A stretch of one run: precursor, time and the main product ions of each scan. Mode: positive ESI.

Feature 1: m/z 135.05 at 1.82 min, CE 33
[135.09,28]
[116.96,2]
[106.82,3]
[89.06,100]

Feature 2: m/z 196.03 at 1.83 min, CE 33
[181.64,6]
[178.90,4]
[177.96,4]
[177.10,5]
[163.86,100]
[163.19,17]

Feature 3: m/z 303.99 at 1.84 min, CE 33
[286.85,100]
[285.18,3]
[199.15,19]
[110.95,2]

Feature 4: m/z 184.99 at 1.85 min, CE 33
[167.96,4]
[166.99,11]
[165.95,5]
[133.94,100]
[110.00,2]

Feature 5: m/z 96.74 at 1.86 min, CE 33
[97.03,100]
[95.97,57]

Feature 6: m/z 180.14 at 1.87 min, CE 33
[180.18,2]
[163.08,100]
[161.92,14]
[160.95,10]
[151.99,2]
[151.13,2]
[148.07,5]
[146.79,3]
[144.80,4]
[135.11,14]
[134.07,72]
[133.01,69]
[132.06,13]
[123.03,2]

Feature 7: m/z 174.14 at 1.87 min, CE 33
[157.04,5]
[155.93,4]
[128.06,100]
[127.09,65]
[126.09,11]

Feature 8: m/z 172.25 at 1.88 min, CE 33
[156.06,4]
[155.07,6]
[153.96,2]
[127.02,98]
[126.10,100]
[125.08,29]
[124.01,4]

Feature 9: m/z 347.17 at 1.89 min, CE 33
[175.24,5]
[174.09,100]
[173.10,72]
[172.18,5]
[128.17,5]
[127.06,4]

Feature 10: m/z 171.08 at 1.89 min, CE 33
[154.07,7]
[152.99,4]
[126.00,50]
[125.04,100]
[123.94,26]

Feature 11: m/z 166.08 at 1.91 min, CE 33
[148.91,4]
[119.94,100]

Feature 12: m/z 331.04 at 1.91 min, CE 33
[165.91,100]
[119.90,9]

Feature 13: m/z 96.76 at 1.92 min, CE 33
[96.82,100]
[95.93,56]

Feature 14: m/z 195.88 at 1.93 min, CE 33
[181.72,5]
[179.07,4]
[178.01,4]
[177.09,6]
[163.93,100]
[163.12,13]

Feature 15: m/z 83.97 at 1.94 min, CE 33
[83.96,100]
[83.11,3]

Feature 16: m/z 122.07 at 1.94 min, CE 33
[121.96,40]
[104.87,100]

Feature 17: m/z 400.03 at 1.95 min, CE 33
[279.23,23]
[278.59,5]
[204.95,2]
[148.99,3]
[122.01,100]

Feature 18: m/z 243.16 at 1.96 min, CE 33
[226.19,6]
[225.25,3]
[224.09,3]
[122.01,100]
[104.97,4]

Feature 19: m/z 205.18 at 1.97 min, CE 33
[188.03,7]
[187.01,100]
[185.99,43]
[174.08,2]
[170.07,30]
[169.02,9]
[148.95,10]
[122.04,45]

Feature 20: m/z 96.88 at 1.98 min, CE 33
[96.93,100]
[68.89,1]

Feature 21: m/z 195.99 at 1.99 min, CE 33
[181.63,5]
[179.04,3]
[177.97,4]
[177.09,3]
[163.88,100]

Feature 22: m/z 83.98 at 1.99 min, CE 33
[83.83,100]
[82.91,3]

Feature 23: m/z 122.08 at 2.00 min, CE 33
[121.98,29]
[104.94,100]

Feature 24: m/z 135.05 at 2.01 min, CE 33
[134.98,28]
[106.95,4]
[88.97,100]
[88.10,3]

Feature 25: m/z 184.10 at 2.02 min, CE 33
[167.91,4]
[166.82,100]
[165.23,3]
[123.94,20]

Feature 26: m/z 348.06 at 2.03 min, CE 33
[331.01,27]
[330.32,13]
[329.29,38]
[313.21,6]
[180.09,9]
[168.90,100]
[124.89,2]

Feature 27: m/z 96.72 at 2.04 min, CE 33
[97.01,100]
[95.89,63]

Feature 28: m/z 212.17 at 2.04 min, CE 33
[195.05,100]
[194.01,5]
[193.08,6]
[179.97,3]
[165.08,2]

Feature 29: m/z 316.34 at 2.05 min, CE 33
[260.23,5]
[217.24,9]
[216.21,100]
[184.19,3]
[176.09,13]
[159.12,3]

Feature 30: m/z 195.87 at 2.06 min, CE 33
[181.64,5]
[178.95,5]
[178.07,3]
[177.19,3]
[163.81,100]

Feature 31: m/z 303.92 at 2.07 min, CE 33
[286.90,100]
[285.73,8]
[198.98,20]
[110.99,2]

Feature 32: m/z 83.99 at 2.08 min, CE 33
[83.85,100]
[56.01,1]
[54.95,1]

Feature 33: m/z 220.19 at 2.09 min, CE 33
[203.05,3]
[202.07,100]
[184.08,24]
[174.10,4]
[115.78,4]
[89.98,38]
[71.84,2]

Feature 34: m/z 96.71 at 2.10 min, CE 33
[96.91,100]
[95.85,60]

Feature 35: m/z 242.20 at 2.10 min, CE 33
[225.21,11]
[224.22,100]
[223.43,12]
[153.00,37]
[111.87,31]

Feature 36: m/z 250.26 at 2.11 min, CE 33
[83.87,100]
[81.95,2]

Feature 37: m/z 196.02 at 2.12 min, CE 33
[181.81,5]
[179.05,3]
[178.09,5]
[177.05,4]
[163.94,100]
[163.14,12]

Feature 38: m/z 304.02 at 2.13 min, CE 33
[286.82,100]
[285.15,6]
[271.01,3]
[203.00,2]
[198.99,21]

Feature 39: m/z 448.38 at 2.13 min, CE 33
[432.42,3]
[431.32,27]
[430.41,63]
[413.16,6]
[407.40,11]
[406.25,53]
[402.36,5]
[389.45,2]
[388.29,10]
[385.29,2]
[320.18,5]
[319.23,35]
[303.32,3]
[302.28,27]
[301.30,81]
[285.26,7]
[284.25,38]
[277.21,10]
[260.19,18]
[259.26,100]

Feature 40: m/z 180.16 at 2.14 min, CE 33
[162.96,100]
[162.04,9]
[160.85,4]
[148.02,3]
[138.02,29]
[135.15,6]
[134.06,29]
[133.02,30]
[132.04,6]
[120.99,26]

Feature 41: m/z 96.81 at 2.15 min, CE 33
[96.93,100]
[68.81,1]

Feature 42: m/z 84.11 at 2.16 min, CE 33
[83.94,100]
[83.10,3]

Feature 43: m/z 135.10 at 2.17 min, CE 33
[135.03,31]
[117.01,3]
[106.99,3]
[88.96,100]
[88.19,3]

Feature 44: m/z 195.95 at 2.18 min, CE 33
[181.79,5]
[178.96,3]
[178.03,5]
[177.01,4]
[163.87,100]
[162.94,9]

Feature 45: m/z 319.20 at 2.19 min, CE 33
[303.14,6]
[302.19,40]
[301.20,20]
[285.24,7]
[284.19,48]
[278.27,15]
[277.18,100]
[259.19,2]

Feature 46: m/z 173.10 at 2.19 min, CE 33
[172.96,8]
[155.94,100]
[155.13,14]
[154.12,4]
[140.82,3]
[127.05,2]

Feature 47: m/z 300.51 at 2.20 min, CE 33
[283.21,4]
[272.34,21]
[250.85,26]
[250.15,90]
[234.36,15]
[230.30,12]
[216.13,12]
[206.05,3]
[202.15,7]
[194.27,2]
[193.23,100]
[184.26,3]
[159.04,4]
[143.19,8]
[122.98,5]

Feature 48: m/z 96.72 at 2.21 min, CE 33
[96.79,100]
[69.01,1]

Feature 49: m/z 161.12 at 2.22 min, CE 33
[143.93,100]
[129.03,2]
[107.02,2]

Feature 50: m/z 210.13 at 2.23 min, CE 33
[193.07,41]
[192.11,100]
[191.07,25]

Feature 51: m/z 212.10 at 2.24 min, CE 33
[195.10,5]
[194.12,57]
[193.18,100]
[192.11,28]

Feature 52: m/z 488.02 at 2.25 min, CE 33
[470.49,2]
[469.44,6]
[442.39,2]
[441.42,7]
[279.16,8]
[210.17,100]
[209.04,32]
[193.12,14]
[192.14,29]
[191.16,11]
[190.11,2]
[150.15,3]
[149.04,6]

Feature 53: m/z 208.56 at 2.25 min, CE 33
[192.09,65]
[191.12,100]
[190.11,25]

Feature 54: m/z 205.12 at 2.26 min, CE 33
[188.02,100]

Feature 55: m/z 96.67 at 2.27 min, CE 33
[96.94,100]
[78.90,1]
[69.00,1]

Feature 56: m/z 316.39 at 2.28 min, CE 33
[255.14,4]
[184.27,8]
[132.85,3]
[128.06,4]
[123.10,27]
[114.93,3]
[102.85,5]
[101.94,100]

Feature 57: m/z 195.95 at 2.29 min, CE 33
[181.70,5]
[179.04,2]
[177.99,4]
[177.11,5]
[164.05,100]
[163.18,14]

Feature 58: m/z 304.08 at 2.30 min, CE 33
[286.88,100]
[285.63,6]
[199.06,19]

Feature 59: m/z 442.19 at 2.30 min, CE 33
[393.03,7]
[392.05,60]
[371.73,4]
[348.06,3]
[335.57,37]
[334.88,100]
[291.42,15]
[285.56,3]
[284.70,11]
[250.23,3]
[234.32,6]
[217.15,3]
[216.17,31]
[202.16,2]
[184.23,4]
[162.99,14]
[159.01,3]

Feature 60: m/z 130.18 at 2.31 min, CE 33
[130.10,100]
[73.99,3]

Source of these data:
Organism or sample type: Nicotiana tabacum
Strain: White Burley
Material: leaf
Method: LC-MS positive ion mode, Thermo LTQ
Dataset: M-CMV infected Nicotiana tabacum
